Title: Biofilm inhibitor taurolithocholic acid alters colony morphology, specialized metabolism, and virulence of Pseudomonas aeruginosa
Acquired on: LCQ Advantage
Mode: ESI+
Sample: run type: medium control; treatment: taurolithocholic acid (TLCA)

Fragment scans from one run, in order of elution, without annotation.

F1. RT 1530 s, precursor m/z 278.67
TALL [> 30 %]: 148.87 166.70 204.33 | MEDIUM [5–30 %]: 112.00 162.71 164.80 182.31 232.72 243.06 250.51 260.19 278.88 | SHORT [≤ 5 %]: 224.82 260.97 263.33

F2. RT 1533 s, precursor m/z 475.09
TALL [> 30 %]: 334.47 348.57 351.48 352.39 362.71 366.28 380.28 394.33 474.92 | MEDIUM [5–30 %]: 316.83 349.82 364.27 365.33 370.51 377.21 379.40 393.28 426.05

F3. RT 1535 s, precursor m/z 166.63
TALL [> 30 %]: 119.88 134.64 148.77 152.42 166.58 | MEDIUM [5–30 %]: 55.44 73.32 84.48 104.61 106.50 121.05 122.68 130.56 133.84 138.71 151.39 162.66 | SHORT [≤ 5 %]: 149.60

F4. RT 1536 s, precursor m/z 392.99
TALL [> 30 %]: 148.89 149.88 166.55 278.73 279.68 | MEDIUM [5–30 %]: 112.59 167.58 260.37 261.46 277.96 386.52 | SHORT [≤ 5 %]: 150.87 163.80 181.02 259.55 280.66 376.32 392.89

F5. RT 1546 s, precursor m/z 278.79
TALL [> 30 %]: 148.91 166.37 204.36 | MEDIUM [5–30 %]: 180.66 203.49 224.24 242.64 250.28 260.51 264.60 | SHORT [≤ 5 %]: 222.59

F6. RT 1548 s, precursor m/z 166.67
TALL [> 30 %]: 119.84 133.56 134.71 148.77 152.45 | MEDIUM [5–30 %]: 96.65 106.88 120.77 122.56 166.89 | SHORT [≤ 5 %]: 138.95

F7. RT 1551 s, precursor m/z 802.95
TALL [> 30 %]: 786.44 803.28 | MEDIUM [5–30 %]: 657.00 693.96 696.38 700.29 757.70 793.24 | SHORT [≤ 5 %]: 739.99

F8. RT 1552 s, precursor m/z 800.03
TALL [> 30 %]: 477.38 586.63 603.79 695.99 710.15 714.03 727.69 798.11 | MEDIUM [5–30 %]: 627.12 775.81 782.04 789.10 800.02

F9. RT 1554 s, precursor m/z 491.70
TALL [> 30 %]: 266.70 378.72 379.62 410.62 | MEDIUM [5–30 %]: 267.70 281.52 298.29 351.88 352.56 354.72 364.94 380.34 394.97 396.67 409.71 411.33 448.61 474.57

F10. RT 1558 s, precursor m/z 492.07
TALL [> 30 %]: 267.91 299.27 365.99 378.77 397.33 411.17 | MEDIUM [5–30 %]: 239.63 266.80 284.95 305.03 334.26 356.28 364.38 367.47 379.46 394.45 418.06 434.88

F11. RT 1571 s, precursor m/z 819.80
TALL [> 30 %]: 646.05 773.16 786.83 797.97 800.79 802.02 | MEDIUM [5–30 %]: 282.74 428.27 428.99 562.33 601.49 664.49 669.22 711.60 723.00 763.02 783.95 805.66

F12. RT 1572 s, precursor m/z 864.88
TALL [> 30 %]: 474.85 492.08 506.20 | MEDIUM [5–30 %]: 316.76 334.60 348.54 351.79 352.49 365.39 366.23 490.90 504.94 865.08 | SHORT [≤ 5 %]: 472.76 486.54 703.12 834.97 841.80

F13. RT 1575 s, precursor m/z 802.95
TALL [> 30 %]: 683.60 738.14 802.87 | MEDIUM [5–30 %]: 564.99 668.00 695.63 702.49 720.42 722.75 724.67

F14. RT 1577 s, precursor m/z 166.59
TALL [> 30 %]: 119.77 134.48 148.85 151.81 166.66 | MEDIUM [5–30 %]: 73.71 74.59 132.09 133.10 150.93 152.60 | SHORT [≤ 5 %]: 120.95

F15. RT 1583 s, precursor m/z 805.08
TALL [> 30 %]: 412.93 414.02 | MEDIUM [5–30 %]: 804.90 | SHORT [≤ 5 %]: 301.97 306.69 398.57 404.35 412.13 414.62 420.39 429.56 434.87 488.66 674.30 758.17 803.49

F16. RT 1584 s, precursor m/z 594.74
TALL [> 30 %]: 359.37 362.36 539.94 595.02 | MEDIUM [5–30 %]: 369.52 392.94 426.08 481.95 483.18 493.13 497.95 504.51 508.02 537.32 574.94 576.72 | SHORT [≤ 5 %]: 471.95

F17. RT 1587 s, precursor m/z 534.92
TALL [> 30 %]: 276.17 325.66 440.62 454.53 460.52 474.94 485.64 504.00 505.58 522.28 | MEDIUM [5–30 %]: 328.33 369.51 417.52 484.82 507.06 515.11 518.67 534.97

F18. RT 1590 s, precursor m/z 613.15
TALL [> 30 %]: 264.65 613.19 | MEDIUM [5–30 %]: 348.68 355.70 356.74 371.43 384.47 386.26 417.53 432.39 462.59 493.07 557.22 580.68 597.70 | SHORT [≤ 5 %]: 575.05

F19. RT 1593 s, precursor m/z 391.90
TALL [> 30 %]: 148.87 166.66 260.38 278.64 | SHORT [≤ 5 %]: 111.74 112.57 120.80 149.95 162.92 180.65 258.35 259.41 277.67 279.65

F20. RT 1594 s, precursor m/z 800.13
TALL [> 30 %]: 555.95 742.93 755.26 799.77 | MEDIUM [5–30 %]: 426.10 640.28 657.49 670.10 700.80 753.33 755.90 763.13 770.15 789.23 | SHORT [≤ 5 %]: 800.48

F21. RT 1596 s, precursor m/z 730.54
TALL [> 30 %]: 505.93 617.93 620.56 631.37 655.61 | MEDIUM [5–30 %]: 435.15 464.43 633.14 636.04 674.98 680.73 684.11 697.95 703.18 713.39

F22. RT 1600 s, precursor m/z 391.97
TALL [> 30 %]: 148.87 166.63 260.36 278.61 | MEDIUM [5–30 %]: 180.63 | SHORT [≤ 5 %]: 112.04 112.65 149.84 162.92 165.87 258.12 259.28 261.49 279.69

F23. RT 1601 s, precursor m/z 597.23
TALL [> 30 %]: 193.50 354.51 361.61 417.59 484.00 541.00 | MEDIUM [5–30 %]: 186.28 249.54 298.73 305.48 355.16 386.36 466.71 470.56 480.31 485.00 497.98 560.78

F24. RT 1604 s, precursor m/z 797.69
TALL [> 30 %]: 452.23 486.95 587.69 721.89 729.36 786.76 793.50 796.13 | MEDIUM [5–30 %]: 406.97 576.10 595.24 604.43 743.52 751.36 760.97 770.42

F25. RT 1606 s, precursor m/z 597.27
TALL [> 30 %]: 298.45 305.37 361.54 417.57 484.91 498.15 540.97 541.64 578.86 | MEDIUM [5–30 %]: 177.41 306.20 353.98 354.61 355.85 372.21 466.98 580.31 595.16

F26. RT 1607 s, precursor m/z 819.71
TALL [> 30 %]: 291.33 428.84 499.15 529.02 623.30 624.19 675.08 728.78 743.38 783.43 803.12 819.32 | MEDIUM [5–30 %]: 446.09 684.89 691.19 786.64 787.93 790.56

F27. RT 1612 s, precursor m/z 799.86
TALL [> 30 %]: 606.62 619.19 679.78 752.13 763.80 | MEDIUM [5–30 %]: 543.12 621.13 681.02 718.09 738.76 787.65

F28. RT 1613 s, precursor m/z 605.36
TALL [> 30 %]: 425.58 493.05 549.10 594.93 | MEDIUM [5–30 %]: 369.65 410.05 426.21 595.86 605.09 | SHORT [≤ 5 %]: 353.90 386.04 417.49 439.82 464.10 482.76 484.01 495.96 513.79

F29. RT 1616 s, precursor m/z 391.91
TALL [> 30 %]: 148.86 166.65 278.66 | MEDIUM [5–30 %]: 260.36 279.73 | SHORT [≤ 5 %]: 112.39 149.75 162.75 167.82 176.95 180.73 209.15 258.17 258.95 259.57 261.49 276.94 277.81

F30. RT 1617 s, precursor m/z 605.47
TALL [> 30 %]: 492.93 549.09 594.92 | MEDIUM [5–30 %]: 313.47 369.60 425.62 436.86 493.56 549.76 | SHORT [≤ 5 %]: 194.35 217.01 385.04 409.97 417.41 418.90 482.92 590.63 595.96

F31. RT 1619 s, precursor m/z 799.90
TALL [> 30 %]: 488.04 518.93 611.19 743.28 759.70 800.29 | MEDIUM [5–30 %]: 351.68 368.85 642.21 714.68 728.35 753.62

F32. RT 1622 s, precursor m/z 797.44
TALL [> 30 %]: 368.88 470.96 505.80 522.87 545.98 601.44 753.50 | MEDIUM [5–30 %]: 551.30 683.05

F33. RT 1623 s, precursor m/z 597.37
TALL [> 30 %]: 305.63 361.54 417.53 466.77 484.84 541.12 578.95 | MEDIUM [5–30 %]: 186.27 242.39 297.98 354.42 386.29 410.07 462.59 480.39 497.87 498.63 580.10

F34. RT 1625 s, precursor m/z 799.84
TALL [> 30 %]: 603.75 668.56 673.67 724.53 731.09 782.38 785.80 800.23 | MEDIUM [5–30 %]: 306.26 672.44 749.56 768.74 771.74 779.02 799.63

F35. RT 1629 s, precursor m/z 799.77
TALL [> 30 %]: 664.52 673.61 799.58 | MEDIUM [5–30 %]: 408.83 413.12 442.13 616.72 618.01 732.77 754.13 772.12

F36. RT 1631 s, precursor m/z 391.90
TALL [> 30 %]: 148.88 166.63 260.34 278.64 | SHORT [≤ 5 %]: 111.43 112.50 149.74 163.00 165.24 180.61 258.70 279.53

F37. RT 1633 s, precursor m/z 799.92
TALL [> 30 %]: 591.83 604.63 705.96 716.95 750.20 789.11 798.38 | MEDIUM [5–30 %]: 733.14 756.00 779.36

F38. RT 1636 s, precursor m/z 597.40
TALL [> 30 %]: 242.41 305.62 354.50 361.61 417.57 466.77 498.45 541.18 578.87 | MEDIUM [5–30 %]: 193.61 249.68 298.45 372.28 386.22 418.22 484.74 485.50 579.92

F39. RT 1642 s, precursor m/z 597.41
TALL [> 30 %]: 305.62 354.49 361.76 417.65 484.83 498.24 541.14 578.90 | MEDIUM [5–30 %]: 249.56 298.31 368.58 386.26 410.34 462.72 466.55 467.80 485.47 580.01

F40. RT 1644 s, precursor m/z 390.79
TALL [> 30 %]: 148.91 166.63 278.61 | MEDIUM [5–30 %]: 259.70 260.44 | SHORT [≤ 5 %]: 112.55 162.87 180.62 277.69

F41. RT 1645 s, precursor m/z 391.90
TALL [> 30 %]: 148.88 166.66 278.64 | MEDIUM [5–30 %]: 112.52 260.05 260.66 | SHORT [≤ 5 %]: 162.87 180.70 257.29 258.69 277.65

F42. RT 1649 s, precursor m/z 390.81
TALL [> 30 %]: 148.88 166.65 278.63 | MEDIUM [5–30 %]: 112.45 260.45 | SHORT [≤ 5 %]: 150.24 162.75 180.54 258.49 259.64

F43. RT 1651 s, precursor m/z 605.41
TALL [> 30 %]: 492.98 549.19 594.97 | MEDIUM [5–30 %]: 369.36 425.07 425.72 482.82 493.61 595.94 | SHORT [≤ 5 %]: 176.92 313.48 318.35 382.78 410.07 417.84 418.52 436.92 605.04

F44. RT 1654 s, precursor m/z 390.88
TALL [> 30 %]: 148.88 166.64 278.62 | MEDIUM [5–30 %]: 260.39 | SHORT [≤ 5 %]: 112.48 162.87 180.39 258.83 259.45

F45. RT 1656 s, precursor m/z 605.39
TALL [> 30 %]: 493.07 549.07 | MEDIUM [5–30 %]: 369.41 410.04 425.60 549.70 594.98 605.08 | SHORT [≤ 5 %]: 313.57 314.25 362.28 410.78 418.60 424.58 437.08 482.77 514.14 595.95

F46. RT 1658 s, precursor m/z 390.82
TALL [> 30 %]: 148.86 166.65 278.60 | MEDIUM [5–30 %]: 260.36 | SHORT [≤ 5 %]: 112.37 162.88 165.86 180.70 259.67

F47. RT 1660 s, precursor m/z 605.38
TALL [> 30 %]: 493.12 549.17 594.97 | MEDIUM [5–30 %]: 313.61 369.42 425.53 426.17 436.93 440.47 595.98 | SHORT [≤ 5 %]: 278.56 306.19 362.52 370.49 410.01 418.65 482.82 514.29

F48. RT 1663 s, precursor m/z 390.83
TALL [> 30 %]: 148.89 166.66 278.66 | MEDIUM [5–30 %]: 180.51 260.39 | SHORT [≤ 5 %]: 111.81 112.53 162.82 165.71 257.76 259.49 277.88

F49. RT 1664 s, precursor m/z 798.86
TALL [> 30 %]: 610.00 617.97 732.42 798.70 | MEDIUM [5–30 %]: 409.08 594.47 602.37 640.86 660.44 665.30 686.35 701.67 788.36 | SHORT [≤ 5 %]: 672.27

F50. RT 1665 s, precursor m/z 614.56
TALL [> 30 %]: 250.16 265.35 306.45 371.21 418.70 426.94 433.74 456.72 500.56 512.59 532.49 568.96 614.16 | MEDIUM [5–30 %]: 338.62 386.91 406.45 463.80 575.09

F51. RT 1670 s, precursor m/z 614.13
TALL [> 30 %]: 194.00 321.81 432.58 469.04 478.02 499.70 568.85 610.77 611.69 | MEDIUM [5–30 %]: 344.62 377.65 390.65 417.70 419.38 425.53 456.71 464.84 575.07

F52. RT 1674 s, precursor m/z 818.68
TALL [> 30 %]: 331.56 491.93 608.87 622.21 663.83 671.60 760.46 772.13 790.30 802.29 | MEDIUM [5–30 %]: 453.13 524.50 622.94 780.99

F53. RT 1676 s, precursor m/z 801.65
TALL [> 30 %]: 559.29 598.68 606.68 792.66 801.28 | MEDIUM [5–30 %]: 234.76 322.90 544.63 617.24 649.01 673.58 783.19 | SHORT [≤ 5 %]: 590.04

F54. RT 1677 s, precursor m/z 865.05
TALL [> 30 %]: 474.92 492.01 506.30 | MEDIUM [5–30 %]: 316.86 334.52 348.54 352.32 362.65 366.31 380.44 479.76 486.26 490.86 503.90 505.34 821.90 865.25 | SHORT [≤ 5 %]: 365.28

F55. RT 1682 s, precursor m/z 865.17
TALL [> 30 %]: 334.52 474.82 490.82 491.85 505.93 506.59 865.08 | MEDIUM [5–30 %]: 316.89 352.23 362.30 364.64 365.97 366.72 380.29 394.04 394.78 503.63 504.48

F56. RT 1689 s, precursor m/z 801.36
TALL [> 30 %]: 290.84 619.01 696.08 725.55 737.41 783.08 | MEDIUM [5–30 %]: 785.55

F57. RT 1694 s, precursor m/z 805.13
TALL [> 30 %]: 412.99 413.98 | MEDIUM [5–30 %]: 558.30 773.61 805.24 | SHORT [≤ 5 %]: 658.47 701.16 706.21 787.07 788.61

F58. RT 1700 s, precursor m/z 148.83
TALL [> 30 %]: 116.53 148.81 | MEDIUM [5–30 %]: 115.81 134.38 | SHORT [≤ 5 %]: 104.30 129.68 133.09

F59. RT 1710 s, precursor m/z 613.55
TALL [> 30 %]: 305.78 361.39 370.26 386.64 488.87 500.09 535.44 541.91 556.76 613.33 | MEDIUM [5–30 %]: 251.07 390.63 416.99 433.35 462.82 522.95 547.67 574.90

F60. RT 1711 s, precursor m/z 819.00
TALL [> 30 %]: 427.12 446.66 501.59 539.70 653.26 706.96 801.33 813.15 819.22 | MEDIUM [5–30 %]: 321.49 529.08 569.05 611.01 639.49 760.75

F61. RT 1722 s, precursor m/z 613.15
TALL [> 30 %]: 221.11 253.68 319.01 361.50 417.46 418.59 432.98 462.92 497.89 498.73 507.84 542.16 572.88 574.84 588.63 610.95 | MEDIUM [5–30 %]: 480.86 549.35

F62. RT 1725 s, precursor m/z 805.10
TALL [> 30 %]: 413.00 413.98 | MEDIUM [5–30 %]: 412.39 805.21 | SHORT [≤ 5 %]: 319.37 390.68 451.40 509.96 608.97 628.39 661.01 737.30 740.97

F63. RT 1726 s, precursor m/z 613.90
TALL [> 30 %]: 417.68 462.76 463.69 498.58 574.99 610.77 | MEDIUM [5–30 %]: 278.73 305.65 361.60 366.24 386.49 390.45 418.80 465.50 492.48 496.54 556.97 613.52

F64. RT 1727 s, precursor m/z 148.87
TALL [> 30 %]: 148.90 | MEDIUM [5–30 %]: 56.51 106.65 120.69 129.62 130.62 | SHORT [≤ 5 %]: 72.71

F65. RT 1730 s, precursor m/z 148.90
TALL [> 30 %]: 148.90 | MEDIUM [5–30 %]: 116.54 | SHORT [≤ 5 %]: 114.90 120.72 134.58

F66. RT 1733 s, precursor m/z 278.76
TALL [> 30 %]: 148.78 166.54 | MEDIUM [5–30 %]: 127.73 149.67 167.46 223.11 260.61 278.89 | SHORT [≤ 5 %]: 169.72 232.72

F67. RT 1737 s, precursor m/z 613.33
TALL [> 30 %]: 200.51 305.38 350.81 383.84 400.19 462.91 498.05 498.81 556.51 567.25 575.02 575.99 592.46 613.08 | MEDIUM [5–30 %]: 368.54 499.70 600.47 609.97

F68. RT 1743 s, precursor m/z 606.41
TALL [> 30 %]: 493.42 549.54 | MEDIUM [5–30 %]: 410.34 494.21 550.26 594.92 595.93 | SHORT [≤ 5 %]: 362.82 411.15 417.04 418.65 419.43 425.86 484.00

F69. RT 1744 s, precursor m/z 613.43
TALL [> 30 %]: 462.98 497.90 512.08 556.69 574.89 | MEDIUM [5–30 %]: 305.07 386.53 390.29 483.94 498.74 515.47 522.80 581.46 582.26 592.69 603.61 611.18 613.25

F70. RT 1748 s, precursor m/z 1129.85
TALL [> 30 %]: 756.55 | MEDIUM [5–30 %]: 538.06 644.35 755.19 758.42 1130.21 | SHORT [≤ 5 %]: 514.94 532.75 739.63

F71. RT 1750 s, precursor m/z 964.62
TALL [> 30 %]: 963.08 | MEDIUM [5–30 %]: 294.83 336.89 350.97 573.06 573.78 588.50 589.81 590.75 591.46 607.12 645.56 787.43 807.44 846.10 879.48 909.78 942.23

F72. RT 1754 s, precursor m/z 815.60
TALL [> 30 %]: 443.34 461.00 489.36 570.13 686.80 687.65 785.29 797.17 815.31 | MEDIUM [5–30 %]: 410.81 516.26 594.74 609.42 656.90 667.21 704.27 717.04 796.26

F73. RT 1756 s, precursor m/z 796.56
TALL [> 30 %]: 585.67 600.10 616.18 684.14 685.74 786.96 | MEDIUM [5–30 %]: 724.90 778.90 796.61 | SHORT [≤ 5 %]: 785.27

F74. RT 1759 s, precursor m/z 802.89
TALL [> 30 %]: 729.31 763.98 | MEDIUM [5–30 %]: 380.33 615.94 630.13 670.03 700.71 716.31 770.89
